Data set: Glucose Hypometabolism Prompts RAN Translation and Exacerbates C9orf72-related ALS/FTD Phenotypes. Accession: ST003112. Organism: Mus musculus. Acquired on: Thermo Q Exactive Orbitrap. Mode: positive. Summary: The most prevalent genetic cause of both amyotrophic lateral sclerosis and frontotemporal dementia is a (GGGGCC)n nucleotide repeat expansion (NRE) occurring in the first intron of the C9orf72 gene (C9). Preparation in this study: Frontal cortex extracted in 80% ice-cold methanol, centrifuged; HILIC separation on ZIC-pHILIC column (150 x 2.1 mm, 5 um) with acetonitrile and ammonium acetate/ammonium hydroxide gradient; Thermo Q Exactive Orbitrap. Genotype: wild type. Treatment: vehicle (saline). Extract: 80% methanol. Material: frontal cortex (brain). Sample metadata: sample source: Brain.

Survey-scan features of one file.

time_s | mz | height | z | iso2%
330 | 864.535 | 4.3e4 | - | -
330 | 538.343 | 3.9e4 | - | -
330 | 94.065 | 3.5e4 | - | -
330 | 599.378 | 3.2e4 | - | -
330 | 611.719 | 3.1e4 | - | -
330 | 140.070 | 2.9e4 | - | -
330 | 153.076 | 2.9e4 | - | -
330 | 201.087 | 2.5e4 | - | -
331 | 249.120 | 5.4e5 | 1 | -
331 | 196.096 | 3.2e5 | 1 | -
331 | 144.927 | 7.7e4 | - | -
331 | 820.508 | 3.7e4 | - | -
331 | 247.096 | 3.2e4 | - | -
333 | 95.060 | 5.7e5 | - | -
333 | 114.060 | 2.3e5 | - | -
333 | 157.133 | 3.9e4 | - | -
333 | 355.170 | 3.7e4 | - | -
333 | 194.153 | 3.6e4 | - | -
333 | 252.158 | 3.2e4 | - | -
333 | 684.199 | 3.1e4 | - | -
333 | 125.107 | 2.7e4 | - | -
333 | 160.096 | 2.7e4 | - | -
333 | 214.144 | 2.6e4 | - | -
333 | 112.039 | 2.6e4 | - | -
333 | 165.137 | 2.6e4 | - | -
334 | 114.061 | 4.3e5 | - | -
334 | 188.127 | 9.4e4 | - | -
334 | 731.957 | 9.0e4 | - | -
334 | 210.133 | 6.7e4 | - | -
334 | 126.066 | 6.1e4 | - | -
334 | 322.908 | 4.0e4 | - | -
334 | 246.180 | 2.8e4 | - | -
335 | 170.117 | 9.0e4 | - | -
335 | 115.086 | 7.6e4 | - | -
335 | 271.091 | 6.4e4 | - | -
335 | 72.081 | 4.9e4 | - | -
335 | 886.047 | 4.1e4 | - | -
335 | 233.058 | 4.0e4 | - | -
335 | 134.096 | 3.9e4 | - | -
335 | 165.102 | 3.3e4 | - | -
